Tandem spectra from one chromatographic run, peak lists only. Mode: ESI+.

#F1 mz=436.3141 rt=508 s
| Mass | I(rel) |
| --- | --- |
| 436.3185 | 100 |
| 364.2243 | 18 |
| 420.2943 | 15 |
| 407.2950 | 13 |
| 331.9196 | 12 |
| 366.3060 | 12 |
| 380.2998 | 11 |
| 132.9226 | 10 |
| 420.0689 | 9 |
| 406.8149 | 9 |
| 351.2111 | 9 |
| 324.1960 | 9 |
| 380.2517 | 9 |
| 382.2664 | 9 |
| 197.1302 | 8 |
| 263.1756 | 8 |
| 266.1254 | 8 |
| 420.0117 | 8 |
| 342.1140 | 8 |
| 381.2645 | 8 |
| 116.0886 | 8 |
| 398.3247 | 8 |

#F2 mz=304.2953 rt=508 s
| Mass | I(rel) |
| --- | --- |
| 212.2377 | 100 |
| 188.1361 | 54 |
| 92.0586 | 36 |
| 106.0680 | 34 |
| 145.0706 | 32 |
| 276.1375 | 32 |
| 91.0558 | 31 |
| 270.7594 | 4 |

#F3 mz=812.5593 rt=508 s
| Mass | I(rel) |
| --- | --- |
| 150.1266 | 100 |
| 151.1256 | 32 |
| 148.1117 | 31 |
| 147.0887 | 23 |
| 148.0923 | 17 |
| 383.1335 | 15 |
| 495.2732 | 14 |
| 150.0894 | 12 |
| 132.0795 | 12 |
| 482.3211 | 10 |
| 128.0729 | 10 |
| 149.1092 | 10 |
| 669.2990 | 10 |
| 150.0463 | 9 |
| 137.0807 | 9 |
| 609.4141 | 8 |
| 109.8462 | 8 |
| 154.1258 | 8 |
| 676.4265 | 8 |
| 246.1122 | 8 |
| 671.3267 | 8 |
| 121.0888 | 8 |

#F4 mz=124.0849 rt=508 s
| Mass | I(rel) |
| --- | --- |
| 106.0663 | 100 |
| 107.0755 | 60 |
| 53.0597 | 33 |

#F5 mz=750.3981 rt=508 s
| Mass | I(rel) |
| --- | --- |
| 685.4370 | 100 |
| 711.3797 | 54 |
| 710.3913 | 50 |
| 709.3831 | 39 |
| 686.4335 | 33 |
| 693.3444 | 30 |
| 712.3850 | 18 |
| 662.4243 | 15 |
| 722.3845 | 13 |
| 519.2488 | 13 |
| 691.4175 | 11 |
| 712.5959 | 9 |
| 748.4326 | 9 |
| 659.5177 | 9 |
| 333.0684 | 9 |
| 341.1170 | 8 |
| 508.0257 | 8 |
| 619.3928 | 8 |
| 597.2728 | 8 |
| 611.5268 | 8 |
| 447.1552 | 8 |
| 694.4826 | 8 |

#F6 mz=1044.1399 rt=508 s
| Mass | I(rel) |
| --- | --- |
| 691.4134 | 100 |
| 691.9142 | 98 |
| 647.4219 | 52 |
| 692.9145 | 43 |
| 692.4122 | 42 |
| 381.3310 | 41 |
| 685.4323 | 26 |
| 720.3714 | 25 |
| 693.4117 | 24 |
| 385.2857 | 21 |
| 693.9182 | 21 |
| 648.4248 | 17 |
| 721.3895 | 17 |
| 704.3515 | 16 |
| 701.4161 | 15 |
| 383.2669 | 13 |
| 712.4335 | 12 |
| 382.3382 | 12 |
| 694.4180 | 11 |
| 133.0144 | 11 |
| 379.2796 | 9 |
| 505.2614 | 9 |

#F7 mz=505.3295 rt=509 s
| Mass | I(rel) |
| --- | --- |
| 505.3297 | 100 |
| 503.3291 | 40 |
| 216.8522 | 30 |
| 255.1492 | 25 |
| 463.2978 | 24 |
| 503.4221 | 24 |
| 128.0346 | 24 |
| 467.3237 | 23 |
| 323.2594 | 21 |
| 489.3053 | 21 |
| 218.1291 | 20 |
| 447.3699 | 20 |
| 217.8881 | 19 |
| 315.1975 | 19 |
| 315.3071 | 19 |
| 502.3788 | 19 |
| 198.1152 | 18 |
| 503.2948 | 18 |
| 105.0659 | 17 |
| 343.3299 | 17 |
| 211.1483 | 17 |
| 503.3752 | 15 |

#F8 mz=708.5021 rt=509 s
| Mass | I(rel) |
| --- | --- |
| 495.2600 | 100 |
| 551.3271 | 89 |
| 706.1313 | 75 |
| 687.4821 | 61 |
| 439.2108 | 55 |
| 607.3955 | 52 |
| 706.9485 | 50 |
| 648.4266 | 50 |
| 647.4243 | 48 |
| 706.5178 | 48 |
| 533.2571 | 41 |
| 706.9908 | 41 |
| 186.1212 | 37 |
| 683.1521 | 37 |
| 705.9380 | 36 |
| 705.4633 | 35 |
| 669.4457 | 34 |
| 316.1807 | 33 |
| 621.4056 | 33 |
| 682.9440 | 33 |
| 363.1763 | 32 |
| 663.4484 | 32 |

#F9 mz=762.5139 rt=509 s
| Mass | I(rel) |
| --- | --- |
| 439.1922 | 100 |
| 495.2660 | 90 |
| 663.4256 | 81 |
| 551.3351 | 62 |
| 726.3925 | 58 |
| 607.3939 | 55 |
| 496.2579 | 54 |
| 431.2565 | 45 |
| 608.3879 | 44 |
| 428.2262 | 41 |
| 725.3773 | 40 |
| 664.4473 | 39 |
| 759.5085 | 38 |
| 93.0563 | 37 |
| 94.0605 | 36 |
| 553.3619 | 36 |
| 709.3375 | 36 |
| 552.3318 | 35 |
| 147.1107 | 34 |
| 719.8669 | 34 |
| 248.1994 | 34 |
| 759.5821 | 34 |

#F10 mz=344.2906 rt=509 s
| Mass | I(rel) |
| --- | --- |
| 344.2930 | 100 |
| 328.2622 | 41 |
| 314.2470 | 15 |
| 329.2655 | 13 |
| 246.1811 | 7 |
| 231.1856 | 7 |
| 258.1846 | 6 |
| 245.1779 | 6 |
| 244.1639 | 5 |
| 201.1156 | 5 |
| 315.2367 | 5 |
| 169.1480 | 5 |
| 178.9681 | 4 |
| 232.1806 | 4 |
| 141.8403 | 4 |
| 141.8972 | 4 |
| 312.2254 | 4 |
| 302.2443 | 4 |
| 314.2898 | 4 |
| 134.0954 | 4 |
| 191.1235 | 4 |
| 215.1758 | 4 |

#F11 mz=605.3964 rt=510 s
| Mass | I(rel) |
| --- | --- |
| 605.3987 | 100 |
| 225.0746 | 78 |
| 545.3812 | 63 |
| 603.4008 | 59 |
| 161.0604 | 59 |
| 207.0628 | 42 |
| 439.2043 | 40 |
| 433.2520 | 39 |
| 189.0578 | 37 |
| 493.2714 | 34 |
| 152.0030 | 32 |
| 162.0508 | 30 |
| 133.0671 | 29 |
| 489.4106 | 28 |
| 226.0724 | 27 |
| 545.4646 | 25 |
| 495.2624 | 25 |
| 154.1183 | 24 |
| 208.0591 | 24 |
| 490.3181 | 24 |
| 569.4872 | 24 |
| 163.0774 | 24 |

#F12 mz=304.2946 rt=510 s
| Mass | I(rel) |
| --- | --- |
| 91.0510 | 100 |
| 212.2358 | 79 |
| 128.9777 | 57 |
| 136.0850 | 48 |
| 304.2954 | 48 |
| 213.1514 | 46 |
| 247.1029 | 38 |
| 244.1084 | 34 |
| 198.1263 | 30 |
| 267.0644 | 25 |

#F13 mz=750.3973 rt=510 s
| Mass | I(rel) |
| --- | --- |
| 709.3795 | 100 |
| 685.4358 | 80 |
| 710.3779 | 48 |
| 711.3772 | 35 |
| 686.4325 | 27 |
| 693.3561 | 26 |
| 712.3860 | 21 |
| 387.2122 | 19 |
| 693.3424 | 17 |
| 173.1318 | 14 |
| 720.3770 | 14 |
| 687.4465 | 13 |
| 495.2620 | 12 |
| 747.5071 | 12 |
| 695.3613 | 11 |
| 351.0742 | 11 |
| 647.4172 | 10 |
| 710.7847 | 10 |
| 720.8120 | 10 |
| 99.0818 | 9 |
| 317.0623 | 9 |
| 515.3236 | 9 |

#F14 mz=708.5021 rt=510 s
| Mass | I(rel) |
| --- | --- |
| 607.3777 | 100 |
| 439.2003 | 99 |
| 496.2627 | 91 |
| 551.3253 | 90 |
| 663.4415 | 85 |
| 552.2961 | 80 |
| 670.4802 | 73 |
| 687.4788 | 69 |
| 706.1616 | 58 |
| 706.9691 | 58 |
| 705.5049 | 55 |
| 661.0005 | 52 |
| 608.3878 | 51 |
| 243.7820 | 48 |
| 647.4332 | 48 |
| 706.5142 | 48 |
| 552.3429 | 47 |
| 682.8239 | 46 |
| 706.4501 | 45 |
| 383.1433 | 44 |
| 495.2529 | 43 |
| 688.4792 | 43 |

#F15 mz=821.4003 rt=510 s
| Mass | I(rel) |
| --- | --- |
| 162.1252 | 100 |
| 685.4294 | 96 |
| 158.0976 | 92 |
| 686.4412 | 55 |
| 161.1073 | 47 |
| 159.1003 | 22 |
| 143.0723 | 21 |
| 77.9951 | 15 |
| 162.0965 | 14 |
| 119.1320 | 13 |
| 156.1387 | 13 |
| 164.1396 | 13 |
| 662.9567 | 13 |
| 548.3738 | 12 |
| 798.2246 | 12 |
| 154.1282 | 12 |
| 157.0814 | 12 |
| 160.1116 | 12 |
| 686.6208 | 12 |
| 774.8583 | 12 |
| 687.4315 | 11 |
| 163.1334 | 11 |

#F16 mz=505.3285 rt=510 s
| Mass | I(rel) |
| --- | --- |
| 505.3323 | 100 |
| 184.8903 | 25 |
| 421.2075 | 24 |
| 147.1202 | 23 |
| 315.3281 | 22 |
| 464.3034 | 21 |
| 421.2443 | 21 |
| 107.0871 | 20 |
| 321.2975 | 18 |
| 268.2073 | 17 |
| 380.9558 | 17 |
| 438.3390 | 16 |
| 503.3233 | 16 |
| 503.4552 | 16 |
| 222.1215 | 16 |
| 463.2532 | 15 |
| 461.3317 | 14 |
| 243.1825 | 14 |
| 409.2108 | 14 |
| 417.2585 | 13 |
| 466.1795 | 13 |
| 468.8564 | 13 |

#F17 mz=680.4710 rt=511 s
| Mass | I(rel) |
| --- | --- |
| 495.2636 | 100 |
| 439.2015 | 74 |
| 496.2666 | 40 |
| 551.3269 | 36 |
| 383.1394 | 36 |
| 440.2025 | 21 |
| 607.3868 | 20 |
| 327.0750 | 17 |
| 552.3265 | 16 |
| 608.3900 | 12 |
| 384.1425 | 8 |
| 497.2724 | 6 |
| 663.4460 | 6 |
| 328.0816 | 5 |
| 553.3298 | 5 |
| 251.0476 | 5 |
| 307.1100 | 4 |
| 441.2038 | 4 |
| 363.1662 | 4 |
| 664.4575 | 3 |
| 609.3985 | 3 |
| 680.4634 | 3 |

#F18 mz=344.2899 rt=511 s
| Mass | I(rel) |
| --- | --- |
| 344.2920 | 100 |
| 328.2621 | 51 |
| 329.2656 | 27 |
| 314.2491 | 14 |
| 245.1748 | 7 |
| 202.1200 | 6 |
| 315.2493 | 5 |
| 231.1603 | 5 |
| 174.0888 | 4 |
| 244.1676 | 4 |
| 330.2602 | 4 |
| 230.1534 | 4 |
| 312.2313 | 4 |
| 246.1847 | 4 |
| 172.2240 | 3 |
| 174.1230 | 3 |
| 313.2352 | 3 |
| 202.1413 | 3 |
| 288.2366 | 3 |
| 74.8940 | 3 |
| 112.9361 | 3 |
| 301.1169 | 3 |

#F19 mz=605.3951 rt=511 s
| Mass | I(rel) |
| --- | --- |
| 603.4156 | 100 |
| 161.0576 | 92 |
| 133.0624 | 92 |
| 179.0700 | 78 |
| 207.0614 | 75 |
| 545.3641 | 72 |
| 439.2098 | 60 |
| 225.0738 | 57 |
| 226.0724 | 50 |
| 433.2509 | 50 |
| 109.1025 | 49 |
| 139.0801 | 49 |
| 137.1340 | 48 |
| 546.3738 | 47 |
| 545.4036 | 46 |
| 435.2933 | 43 |
| 199.1021 | 42 |
| 227.0698 | 42 |
| 321.1306 | 42 |
| 490.3117 | 42 |
| 602.4224 | 42 |
| 142.1626 | 41 |

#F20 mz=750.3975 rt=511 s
| Mass | I(rel) |
| --- | --- |
| 709.3799 | 100 |
| 711.3796 | 55 |
| 685.4305 | 54 |
| 710.3841 | 48 |
| 712.3782 | 37 |
| 686.4355 | 35 |
| 693.3455 | 22 |
| 713.3715 | 16 |
| 653.3066 | 14 |
| 631.4152 | 11 |
| 688.4203 | 11 |
| 656.2949 | 10 |
| 637.2842 | 10 |
| 694.3466 | 10 |
| 695.3466 | 10 |
| 650.2563 | 9 |
| 747.4656 | 8 |
| 380.7377 | 8 |
| 687.4396 | 8 |
| 161.1322 | 8 |
| 657.7234 | 8 |
| 240.0080 | 8 |

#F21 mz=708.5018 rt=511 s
| Mass | I(rel) |
| --- | --- |
| 495.2673 | 100 |
| 607.3908 | 39 |
| 551.3250 | 29 |
| 663.4547 | 24 |
| 496.2648 | 22 |
| 439.2036 | 21 |
| 440.2081 | 20 |
| 552.3353 | 20 |
| 608.4146 | 19 |
| 705.4894 | 17 |
| 453.1170 | 17 |
| 440.1977 | 16 |
| 617.4512 | 16 |
| 327.0812 | 16 |
| 388.2428 | 16 |
| 394.2309 | 14 |
| 158.1045 | 14 |
| 173.1316 | 13 |
| 330.1625 | 13 |
| 368.7435 | 13 |
| 398.3040 | 13 |
| 288.1317 | 13 |

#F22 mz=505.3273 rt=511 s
| Mass | I(rel) |
| --- | --- |
| 505.3255 | 100 |
| 204.1725 | 16 |
| 110.0171 | 15 |
| 456.3385 | 15 |
| 485.5121 | 15 |
| 160.0753 | 14 |
| 277.1035 | 14 |
| 313.1648 | 14 |
| 503.4276 | 13 |
| 338.1488 | 13 |
| 497.7542 | 13 |
| 336.8836 | 12 |
| 493.6551 | 12 |
| 503.3253 | 12 |
| 457.3893 | 12 |
| 501.2151 | 12 |
| 146.0500 | 12 |
| 157.1200 | 11 |
| 276.2758 | 11 |
| 429.2804 | 11 |
| 421.2151 | 10 |
| 273.1648 | 9 |

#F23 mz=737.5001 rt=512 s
| Mass | I(rel) |
| --- | --- |
| 737.5015 | 100 |
| 495.2591 | 52 |
| 551.3284 | 39 |
| 707.9846 | 28 |
| 551.3181 | 27 |
| 660.6158 | 27 |
| 429.2597 | 26 |
| 708.3342 | 25 |
| 409.2707 | 25 |
| 473.2751 | 24 |
| 228.1448 | 24 |
| 626.9240 | 24 |
| 734.4947 | 24 |
| 608.4009 | 23 |
| 365.2394 | 23 |
| 663.4526 | 23 |
| 147.1152 | 22 |
| 389.2828 | 22 |
| 607.3953 | 22 |
| 663.5197 | 22 |
| 283.0158 | 21 |
| 583.3876 | 21 |

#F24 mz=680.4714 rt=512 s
| Mass | I(rel) |
| --- | --- |
| 495.2634 | 100 |
| 551.3258 | 94 |
| 439.2000 | 83 |
| 607.3885 | 62 |
| 383.1393 | 43 |
| 496.2643 | 43 |
| 552.3287 | 39 |
| 608.3934 | 30 |
| 440.2065 | 26 |
| 663.4538 | 26 |
| 327.0774 | 16 |
| 497.2649 | 12 |
| 307.1116 | 10 |
| 664.4500 | 10 |
| 609.3994 | 9 |
| 384.1413 | 7 |
| 677.4838 | 7 |
| 553.3365 | 7 |
| 441.2100 | 6 |
| 678.4237 | 5 |
| 363.1683 | 4 |
| 326.3185 | 4 |

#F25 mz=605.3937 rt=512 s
| Mass | I(rel) |
| --- | --- |
| 225.0746 | 100 |
| 603.4180 | 52 |
| 207.0594 | 44 |
| 495.2639 | 43 |
| 602.4360 | 41 |
| 545.3754 | 33 |
| 321.1436 | 32 |
| 561.3383 | 32 |
| 537.4144 | 30 |
| 603.3674 | 27 |
| 243.0891 | 27 |
| 378.1768 | 26 |
| 600.8181 | 26 |
| 177.1247 | 25 |
| 497.2437 | 25 |
| 105.1065 | 23 |
| 161.0596 | 22 |
| 165.0517 | 22 |
| 385.1625 | 22 |
| 602.5024 | 22 |
| 564.4295 | 21 |
| 598.3909 | 21 |

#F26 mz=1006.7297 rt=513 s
| Mass | I(rel) |
| --- | --- |
| 344.2913 | 100 |
| 345.2990 | 56 |
| 341.2593 | 41 |
| 347.1857 | 31 |
| 342.2697 | 30 |
| 609.3912 | 29 |
| 341.3527 | 26 |
| 309.7294 | 25 |
| 496.2722 | 22 |
| 139.0707 | 20 |
| 340.3506 | 20 |
| 342.6989 | 20 |
| 665.4539 | 19 |
| 283.8804 | 18 |
| 341.1825 | 18 |
| 845.6442 | 18 |
| 403.1930 | 17 |
| 1005.1823 | 17 |
| 79.9495 | 17 |
| 340.3778 | 17 |
| 981.1272 | 17 |
| 988.6605 | 17 |

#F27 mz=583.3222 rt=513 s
| Mass | I(rel) |
| --- | --- |
| 583.3249 | 100 |
| 498.2928 | 33 |
| 497.2763 | 27 |
| 581.3657 | 26 |
| 498.2801 | 25 |
| 581.4440 | 21 |
| 208.0585 | 20 |
| 225.0799 | 20 |
| 341.1935 | 20 |
| 251.0795 | 19 |
| 203.1783 | 19 |
| 441.2896 | 19 |
| 539.3256 | 18 |
| 133.0670 | 17 |
| 180.0693 | 17 |
| 300.2333 | 17 |
| 291.2145 | 16 |
| 335.2452 | 16 |
| 394.7765 | 16 |
| 581.3344 | 16 |
| 581.4949 | 16 |
| 207.0669 | 15 |

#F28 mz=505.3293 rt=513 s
| Mass | I(rel) |
| --- | --- |
| 505.3336 | 100 |
| 503.3150 | 27 |
| 222.1360 | 23 |
| 488.8993 | 22 |
| 503.4266 | 21 |
| 450.2785 | 18 |
| 457.7810 | 17 |
| 502.4234 | 17 |
| 465.3072 | 17 |
| 206.9778 | 16 |
| 429.2845 | 16 |
| 258.2291 | 15 |
| 393.2154 | 15 |
| 465.3627 | 15 |
| 192.1786 | 14 |
| 312.0316 | 14 |
| 467.3313 | 14 |
| 503.2625 | 14 |
| 464.3199 | 14 |
| 59.8971 | 13 |
| 359.2426 | 13 |
| 468.9678 | 12 |

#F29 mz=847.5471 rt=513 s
| Mass | I(rel) |
| --- | --- |
| 185.1089 | 100 |
| 685.4319 | 76 |
| 186.1255 | 49 |
| 186.0949 | 44 |
| 187.1284 | 39 |
| 844.5736 | 38 |
| 184.1069 | 30 |
| 184.1685 | 28 |
| 686.4191 | 28 |
| 845.6157 | 28 |
| 845.0724 | 27 |
| 188.1031 | 24 |
| 495.2599 | 21 |
| 640.4268 | 20 |
| 148.0510 | 20 |
| 189.1326 | 20 |
| 845.1523 | 20 |
| 573.3688 | 19 |
| 187.0883 | 19 |
| 170.0852 | 19 |
| 182.1548 | 17 |
| 188.1445 | 17 |

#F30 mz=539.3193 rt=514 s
| Mass | I(rel) |
| --- | --- |
| 497.2766 | 100 |
| 498.2789 | 31 |
| 441.2145 | 26 |
| 442.2133 | 15 |
| 499.2867 | 9 |
| 539.3218 | 7 |
| 291.1105 | 7 |
| 385.1471 | 7 |
| 537.4826 | 6 |
| 508.5002 | 5 |
| 537.3475 | 5 |
| 500.2974 | 5 |
| 354.7598 | 5 |
| 371.1591 | 5 |
| 503.4097 | 4 |
| 138.1404 | 4 |
| 157.1025 | 4 |
| 318.7902 | 4 |
| 499.0710 | 4 |
| 373.9444 | 4 |
| 299.0604 | 4 |
| 366.0005 | 4 |

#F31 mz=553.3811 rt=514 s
| Mass | I(rel) |
| --- | --- |
| 553.3812 | 100 |
| 551.3649 | 93 |
| 551.6348 | 75 |
| 162.1418 | 44 |
| 296.3316 | 42 |
| 131.9465 | 38 |
| 550.6392 | 36 |
| 519.4744 | 33 |
| 371.1822 | 31 |
| 483.4003 | 30 |
| 115.0996 | 30 |
| 314.1729 | 30 |
| 349.2851 | 30 |
| 157.0950 | 28 |
| 512.3945 | 28 |
| 551.7714 | 27 |
| 316.3109 | 25 |
| 551.2339 | 25 |
| 383.2117 | 24 |
| 394.2229 | 24 |
| 413.1979 | 24 |
| 277.1266 | 24 |

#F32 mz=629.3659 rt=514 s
| Mass | I(rel) |
| --- | --- |
| 629.3703 | 100 |
| 626.3880 | 17 |
| 627.3814 | 14 |
| 251.0448 | 12 |
| 293.2184 | 11 |
| 363.1743 | 10 |
| 475.2885 | 10 |
| 207.1725 | 10 |
| 626.9387 | 10 |
| 627.2953 | 9 |
| 301.0719 | 9 |
| 155.0733 | 9 |
| 269.0616 | 8 |
| 112.9805 | 8 |
| 615.8546 | 8 |
| 626.8627 | 8 |
| 114.1237 | 7 |
| 561.2373 | 7 |
| 200.9459 | 7 |
| 229.1108 | 7 |
| 238.2904 | 7 |
| 336.2956 | 7 |

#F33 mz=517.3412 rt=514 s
| Mass | I(rel) |
| --- | --- |
| 363.1704 | 100 |
| 251.0430 | 83 |
| 307.1089 | 77 |
| 252.0479 | 33 |
| 515.4384 | 29 |
| 515.3452 | 24 |
| 308.0962 | 21 |
| 364.1761 | 21 |
| 514.4093 | 16 |
| 419.2240 | 15 |
| 119.0992 | 14 |
| 429.3215 | 14 |
| 270.2317 | 13 |
| 134.0998 | 12 |
| 341.2853 | 12 |
| 492.2806 | 12 |
| 310.7180 | 12 |
| 218.1992 | 11 |
| 102.0437 | 11 |
| 166.0838 | 11 |
| 246.2272 | 11 |
| 95.0831 | 10 |

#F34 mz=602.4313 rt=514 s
| Mass | I(rel) |
| --- | --- |
| 602.4363 | 100 |
| 490.3275 | 73 |
| 554.5989 | 56 |
| 599.5247 | 52 |
| 578.3600 | 46 |
| 229.1996 | 44 |
| 271.2207 | 44 |
| 494.9338 | 43 |
| 464.3069 | 40 |
| 495.2537 | 40 |
| 205.1406 | 39 |
| 501.3843 | 39 |
| 376.1609 | 36 |
| 424.3827 | 36 |
| 151.0350 | 36 |
| 380.1863 | 36 |
| 491.3139 | 35 |
| 96.9339 | 34 |
| 191.1755 | 33 |
| 545.3950 | 33 |
| 548.3264 | 33 |
| 600.5461 | 33 |

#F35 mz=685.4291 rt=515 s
| Mass | I(rel) |
| --- | --- |
| 685.4343 | 100 |
| 497.2742 | 1 |

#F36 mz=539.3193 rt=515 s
| Mass | I(rel) |
| --- | --- |
| 497.2773 | 100 |
| 498.2795 | 48 |
| 441.2137 | 20 |
| 499.2747 | 11 |
| 537.3868 | 6 |
| 442.2159 | 6 |
| 539.3168 | 5 |
| 443.2234 | 4 |
| 459.2173 | 4 |
| 75.8912 | 4 |
| 147.0669 | 4 |
| 168.0081 | 3 |
| 184.8928 | 3 |
| 537.3368 | 3 |
| 67.9734 | 3 |
| 471.9597 | 3 |
| 490.2784 | 3 |
| 254.0529 | 3 |
| 125.0965 | 3 |
| 337.2015 | 3 |
| 148.1067 | 3 |
| 499.3198 | 3 |

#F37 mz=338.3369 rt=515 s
| Mass | I(rel) |
| --- | --- |
| 93.0676 | 100 |
| 107.0849 | 86 |
| 256.2666 | 60 |
| 109.0963 | 55 |
| 155.8526 | 55 |
| 125.0965 | 54 |
| 97.0966 | 53 |
| 129.1154 | 53 |
| 322.2825 | 53 |
| 114.1046 | 49 |
| 238.1553 | 49 |
| 278.1449 | 49 |
| 111.1138 | 48 |
| 149.0675 | 48 |
| 124.1122 | 47 |
| 313.2317 | 46 |
| 114.0685 | 45 |
| 225.1334 | 45 |
| 100.0768 | 43 |
| 108.0965 | 43 |
| 121.0973 | 43 |
| 135.1164 | 43 |

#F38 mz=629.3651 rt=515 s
| Mass | I(rel) |
| --- | --- |
| 629.3658 | 100 |
| 497.2732 | 15 |
| 363.1730 | 13 |
| 253.1971 | 12 |
| 419.1425 | 11 |
| 427.2950 | 11 |
| 215.1785 | 11 |
| 422.3147 | 11 |
| 122.0960 | 10 |
| 587.3895 | 10 |
| 251.0669 | 10 |
| 365.1900 | 10 |
| 624.9072 | 10 |
| 627.2460 | 10 |
| 301.1584 | 9 |
| 333.3565 | 9 |
| 591.4293 | 9 |
| 158.0870 | 9 |
| 163.1572 | 9 |
| 229.8979 | 9 |
| 429.4289 | 9 |
| 563.3764 | 9 |

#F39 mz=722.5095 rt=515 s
| Mass | I(rel) |
| --- | --- |
| 685.4333 | 100 |
| 686.4352 | 20 |
| 495.2624 | 15 |
| 551.3271 | 8 |
| 439.2055 | 7 |
| 607.3923 | 5 |
| 496.2675 | 5 |
| 440.2062 | 4 |
| 327.0809 | 3 |
| 552.3256 | 3 |
| 608.3917 | 3 |
| 703.4469 | 3 |
| 226.9528 | 2 |
| 685.5209 | 2 |

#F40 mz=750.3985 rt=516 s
| Mass | I(rel) |
| --- | --- |
| 709.3755 | 100 |
| 711.3784 | 52 |
| 710.3820 | 50 |
| 693.3443 | 25 |
| 712.3799 | 20 |
| 685.4302 | 11 |
| 694.3541 | 11 |
| 695.3361 | 11 |
| 695.3564 | 9 |
| 487.1900 | 7 |
| 686.4313 | 6 |
| 522.2249 | 6 |
| 315.0450 | 6 |
| 331.1415 | 5 |
| 441.2175 | 5 |
| 253.0799 | 5 |
| 713.3704 | 5 |
| 655.3092 | 5 |
| 696.3482 | 5 |
| 726.1487 | 5 |
| 403.1850 | 5 |
| 333.0706 | 4 |

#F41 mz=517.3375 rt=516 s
| Mass | I(rel) |
| --- | --- |
| 251.0439 | 100 |
| 363.1740 | 69 |
| 515.4247 | 40 |
| 307.1110 | 39 |
| 515.3483 | 38 |
| 201.1690 | 24 |
| 514.5460 | 23 |
| 432.9585 | 22 |
| 489.2163 | 22 |
| 180.1841 | 22 |
| 150.1325 | 20 |
| 336.3066 | 19 |
| 219.1087 | 19 |
| 252.0687 | 18 |
| 187.1460 | 17 |
| 501.2775 | 17 |
| 111.1117 | 17 |
| 429.3546 | 17 |
| 151.1403 | 16 |
| 153.0722 | 16 |
| 207.1726 | 16 |
| 253.0578 | 16 |

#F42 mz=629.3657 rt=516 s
| Mass | I(rel) |
| --- | --- |
| 629.3710 | 100 |
| 627.4034 | 6 |
| 497.2505 | 6 |
| 543.4625 | 5 |
| 585.2692 | 5 |
| 283.2069 | 5 |
| 553.4938 | 5 |
| 592.8875 | 5 |
| 546.3152 | 5 |
| 626.4169 | 5 |
| 233.1689 | 5 |
| 499.3189 | 5 |
| 553.8872 | 5 |
| 627.4646 | 5 |
| 265.2879 | 5 |
| 173.1526 | 4 |
| 565.4092 | 4 |
| 581.5097 | 4 |
| 591.8992 | 4 |
| 323.9535 | 4 |
| 487.3166 | 4 |
| 601.0331 | 4 |

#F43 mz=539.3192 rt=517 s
| Mass | I(rel) |
| --- | --- |
| 537.4038 | 100 |
| 441.2138 | 90 |
| 497.2843 | 71 |
| 537.3427 | 57 |
| 329.2809 | 56 |
| 478.2942 | 45 |
| 524.9147 | 41 |
| 186.1209 | 38 |
| 167.0549 | 35 |
| 539.3264 | 35 |
| 442.2479 | 35 |
| 129.9865 | 34 |
| 256.9387 | 33 |
| 536.4969 | 33 |
| 196.1140 | 32 |
| 306.2157 | 32 |
| 338.3833 | 31 |
| 357.7844 | 31 |
| 123.1165 | 30 |
| 188.0512 | 30 |
| 175.1489 | 29 |
| 226.9469 | 29 |

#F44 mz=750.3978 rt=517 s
| Mass | I(rel) |
| --- | --- |
| 709.3782 | 100 |
| 710.3812 | 55 |
| 711.3811 | 44 |
| 712.3795 | 28 |
| 693.3465 | 23 |
| 694.3459 | 12 |
| 695.3449 | 11 |
| 331.1414 | 8 |
| 713.3947 | 8 |
| 655.3173 | 7 |
| 654.3171 | 5 |
| 521.2164 | 5 |
| 696.3433 | 5 |
| 707.2544 | 5 |
| 487.1918 | 5 |
| 685.4316 | 5 |
| 653.3170 | 4 |
| 591.4296 | 4 |
| 195.0201 | 4 |
| 474.1652 | 4 |
| 505.1901 | 4 |
| 710.6196 | 4 |

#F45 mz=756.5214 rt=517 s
| Mass | I(rel) |
| --- | --- |
| 713.3813 | 100 |
| 712.3875 | 90 |
| 711.3843 | 80 |
| 685.4359 | 73 |
| 321.1389 | 68 |
| 472.2686 | 59 |
| 686.4540 | 55 |
| 292.1508 | 50 |
| 317.1737 | 49 |
| 246.1431 | 47 |
| 320.1447 | 47 |
| 696.5216 | 47 |
| 712.4726 | 46 |
| 228.1389 | 42 |
| 213.1338 | 39 |
| 696.3427 | 39 |
| 274.1443 | 37 |
| 698.5126 | 36 |
| 256.1347 | 36 |
| 735.4685 | 35 |
| 150.1261 | 33 |
| 148.1140 | 32 |

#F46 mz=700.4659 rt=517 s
| Mass | I(rel) |
| --- | --- |
| 700.4742 | 100 |
| 640.4523 | 40 |
| 256.1282 | 36 |
| 320.1452 | 34 |
| 302.1450 | 24 |
| 528.3212 | 23 |
| 292.1495 | 22 |
| 589.3500 | 21 |
| 321.1530 | 21 |
| 416.2188 | 18 |
| 588.3394 | 18 |
| 641.4338 | 17 |
| 356.0546 | 16 |
| 147.0332 | 16 |
| 137.1131 | 16 |
| 153.1560 | 16 |
| 162.0102 | 15 |
| 645.3707 | 15 |
| 257.1365 | 15 |
| 303.1410 | 14 |
| 147.0646 | 14 |
| 584.4124 | 14 |

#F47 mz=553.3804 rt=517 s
| Mass | I(rel) |
| --- | --- |
| 553.3835 | 100 |
| 551.3619 | 55 |
| 550.6182 | 53 |
| 551.6297 | 43 |
| 144.1775 | 25 |
| 95.0851 | 23 |
| 551.4861 | 22 |
| 551.4384 | 21 |
| 326.3079 | 21 |
| 48.9717 | 20 |
| 300.3611 | 20 |
| 245.1885 | 19 |
| 465.6894 | 19 |
| 550.5149 | 19 |
| 176.0192 | 18 |
| 298.3447 | 18 |
| 329.1725 | 18 |
| 291.7754 | 18 |
| 519.3251 | 18 |
| 78.8870 | 16 |
| 434.1523 | 16 |
| 137.1341 | 16 |

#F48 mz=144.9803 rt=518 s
| Mass | I(rel) |
| --- | --- |
| 103.9535 | 100 |
| 133.9594 | 60 |
| 121.9637 | 50 |
| 130.0671 | 46 |
| 132.0712 | 41 |
| 131.9680 | 40 |
| 49.0455 | 39 |
| 105.0433 | 38 |
| 104.9494 | 32 |
| 105.9571 | 25 |
| 104.8985 | 11 |

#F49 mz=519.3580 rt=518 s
| Mass | I(rel) |
| --- | --- |
| 519.3600 | 100 |
| 407.2392 | 48 |
| 517.4453 | 41 |
| 517.3499 | 29 |
| 516.4216 | 28 |
| 479.3154 | 21 |
| 203.9167 | 21 |
| 424.9531 | 21 |
| 466.3080 | 21 |
| 517.8426 | 21 |
| 295.1075 | 21 |
| 385.2368 | 20 |
| 359.1749 | 19 |
| 233.2297 | 19 |
| 289.2479 | 19 |
| 307.1881 | 19 |
| 103.9364 | 19 |
| 149.0408 | 19 |
| 123.1253 | 18 |
| 125.1299 | 18 |
| 109.1005 | 18 |
| 461.3825 | 18 |

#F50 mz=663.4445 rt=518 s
| Mass | I(rel) |
| --- | --- |
| 495.2662 | 100 |
| 551.3226 | 45 |
| 383.1404 | 39 |
| 663.4526 | 34 |
| 439.1989 | 27 |
| 440.2076 | 27 |
| 496.2672 | 25 |
| 661.4747 | 20 |
| 607.3815 | 17 |
| 327.0824 | 16 |
| 384.1372 | 15 |
| 307.1079 | 14 |
| 552.3257 | 11 |
| 661.4183 | 11 |
| 328.0792 | 10 |
| 155.0736 | 10 |
| 445.3170 | 10 |
| 421.4808 | 10 |
| 371.3047 | 9 |
| 551.3957 | 9 |
| 159.9192 | 8 |
| 363.1769 | 8 |

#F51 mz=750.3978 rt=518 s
| Mass | I(rel) |
| --- | --- |
| 709.3781 | 100 |
| 711.3791 | 77 |
| 710.3803 | 46 |
| 712.3794 | 23 |
| 693.3513 | 23 |
| 694.3562 | 16 |
| 696.3455 | 10 |
| 686.4324 | 9 |
| 695.3510 | 8 |
| 696.3392 | 8 |
| 653.3165 | 7 |
| 487.1789 | 7 |
| 320.1494 | 6 |
| 369.1967 | 6 |
| 655.3218 | 6 |
| 631.4258 | 6 |
| 713.3845 | 6 |
| 441.2981 | 6 |
| 471.1472 | 6 |
| 638.2982 | 6 |
| 709.5091 | 6 |
| 628.7496 | 5 |

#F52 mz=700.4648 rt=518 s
| Mass | I(rel) |
| --- | --- |
| 700.4742 | 100 |
| 645.3555 | 39 |
| 640.4540 | 34 |
| 528.3275 | 27 |
| 641.4561 | 26 |
| 274.1462 | 23 |
| 513.0123 | 21 |
| 529.3354 | 21 |
| 646.3814 | 20 |
| 416.1988 | 18 |
| 588.3459 | 18 |
| 696.4971 | 16 |
| 256.1285 | 15 |
| 658.4130 | 15 |
| 178.0983 | 14 |
| 275.1192 | 14 |
| 320.1572 | 14 |
| 112.1001 | 14 |
| 293.1403 | 14 |
| 697.4651 | 14 |
| 165.0543 | 14 |
| 292.1528 | 14 |

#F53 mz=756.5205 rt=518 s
| Mass | I(rel) |
| --- | --- |
| 756.5217 | 100 |
| 712.3829 | 98 |
| 713.3834 | 90 |
| 711.3846 | 53 |
| 472.2647 | 51 |
| 94.0642 | 42 |
| 696.5116 | 40 |
| 226.9469 | 37 |
| 320.1445 | 36 |
| 754.4932 | 33 |
| 753.7693 | 32 |
| 315.6955 | 31 |
| 584.3948 | 31 |
| 697.5027 | 29 |
| 467.3960 | 28 |
| 645.4129 | 26 |
| 695.3419 | 26 |
| 540.3209 | 25 |
| 360.1412 | 25 |
| 472.1689 | 25 |
| 670.8976 | 25 |
| 256.1294 | 24 |

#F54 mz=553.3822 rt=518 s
| Mass | I(rel) |
| --- | --- |
| 553.3826 | 100 |
| 551.6284 | 87 |
| 550.6258 | 77 |
| 551.3687 | 74 |
| 191.0958 | 38 |
| 363.2452 | 36 |
| 115.0933 | 34 |
| 379.2712 | 33 |
| 381.9506 | 33 |
| 289.0753 | 32 |
| 313.1825 | 32 |
| 129.9911 | 32 |
| 108.0753 | 30 |
| 509.3941 | 30 |
| 196.0025 | 28 |
| 340.3082 | 28 |
| 551.2529 | 28 |
| 157.1051 | 27 |
| 189.1664 | 27 |
| 199.0910 | 27 |
| 453.9395 | 26 |
| 528.2351 | 26 |

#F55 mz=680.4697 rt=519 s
| Mass | I(rel) |
| --- | --- |
| 495.2649 | 100 |
| 607.3915 | 87 |
| 677.4476 | 83 |
| 608.3881 | 78 |
| 552.3350 | 76 |
| 551.3274 | 74 |
| 496.2634 | 63 |
| 678.4374 | 51 |
| 677.4936 | 48 |
| 137.1271 | 46 |
| 398.6657 | 45 |
| 518.3231 | 44 |
| 232.0245 | 39 |
| 246.1524 | 37 |
| 311.0902 | 37 |
| 109.1005 | 35 |
| 254.9739 | 34 |
| 285.0151 | 34 |
| 467.3014 | 34 |
| 364.1411 | 32 |
| 663.4419 | 32 |
| 677.7979 | 31 |

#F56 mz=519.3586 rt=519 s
| Mass | I(rel) |
| --- | --- |
| 519.3604 | 100 |
| 407.2407 | 43 |
| 517.3758 | 26 |
| 295.1190 | 25 |
| 408.2444 | 22 |
| 517.4398 | 20 |
| 516.3738 | 19 |
| 154.8405 | 14 |
| 161.1297 | 13 |
| 313.9755 | 13 |
| 451.7920 | 13 |
| 422.3721 | 12 |
| 149.1259 | 12 |
| 333.1532 | 12 |
| 477.3146 | 12 |
| 371.3626 | 12 |
| 62.0230 | 12 |
| 305.1646 | 12 |
| 272.2413 | 11 |
| 482.3466 | 11 |
| 406.7616 | 11 |
| 127.9421 | 11 |

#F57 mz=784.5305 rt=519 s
| Mass | I(rel) |
| --- | --- |
| 122.0961 | 100 |
| 124.0866 | 45 |
| 781.5355 | 19 |
| 551.3273 | 15 |
| 495.2742 | 14 |
| 481.3198 | 14 |
| 665.4565 | 14 |
| 781.1947 | 13 |
| 230.0428 | 12 |
| 607.3839 | 11 |
| 608.3732 | 11 |
| 123.0955 | 10 |
| 552.3212 | 10 |
| 647.4174 | 10 |
| 563.1396 | 10 |
| 79.9371 | 10 |
| 546.3430 | 10 |
| 664.4611 | 10 |
| 721.5222 | 10 |
| 456.2494 | 9 |
| 499.3366 | 9 |
| 228.1299 | 9 |

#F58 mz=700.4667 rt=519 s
| Mass | I(rel) |
| --- | --- |
| 645.3636 | 100 |
| 646.3605 | 89 |
| 640.4587 | 82 |
| 588.3322 | 78 |
| 589.3356 | 78 |
| 226.9458 | 75 |
| 646.4037 | 73 |
| 228.1389 | 72 |
| 184.8983 | 61 |
| 229.1411 | 61 |
| 641.4576 | 57 |
| 510.2570 | 56 |
| 600.1306 | 54 |
| 201.1241 | 52 |
| 594.4489 | 49 |
| 664.6843 | 48 |
| 158.9617 | 46 |
| 351.1478 | 46 |
| 443.3409 | 46 |
| 577.5231 | 46 |
| 647.3972 | 46 |
| 209.1455 | 45 |

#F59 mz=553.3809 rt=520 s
| Mass | I(rel) |
| --- | --- |
| 551.3621 | 100 |
| 550.6253 | 61 |
| 550.6627 | 42 |
| 353.2100 | 34 |
| 469.2870 | 34 |
| 436.8730 | 31 |
| 529.1458 | 31 |
| 123.9527 | 31 |
| 550.3642 | 31 |
| 551.4332 | 30 |
| 182.0083 | 29 |
| 354.8912 | 29 |
| 508.3569 | 29 |
| 215.1756 | 28 |
| 306.1251 | 28 |
| 507.4732 | 28 |
| 164.1019 | 27 |
| 404.4851 | 27 |
| 551.4850 | 27 |
| 553.3793 | 27 |
| 211.1306 | 27 |
| 280.9937 | 27 |

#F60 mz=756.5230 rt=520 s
| Mass | I(rel) |
| --- | --- |
| 712.3777 | 100 |
| 756.5338 | 79 |
| 246.1486 | 41 |
| 585.3885 | 41 |
| 713.3865 | 34 |
| 711.3812 | 33 |
| 697.3511 | 32 |
| 754.8103 | 27 |
| 644.4147 | 24 |
| 696.3325 | 23 |
| 685.4367 | 22 |
| 619.5007 | 21 |
| 696.5186 | 20 |
| 487.8483 | 20 |
| 695.3484 | 20 |
| 151.1256 | 20 |
| 214.1637 | 20 |
| 739.4682 | 20 |
| 430.2874 | 19 |
| 709.7125 | 18 |
| 320.1463 | 18 |
| 747.9740 | 18 |

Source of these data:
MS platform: maXis
Study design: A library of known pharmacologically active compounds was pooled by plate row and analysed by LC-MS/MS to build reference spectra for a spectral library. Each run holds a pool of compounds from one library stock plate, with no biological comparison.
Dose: 10 µM
Extract: methanol
Run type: standard
Data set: NIH Pharmacologically Active Library
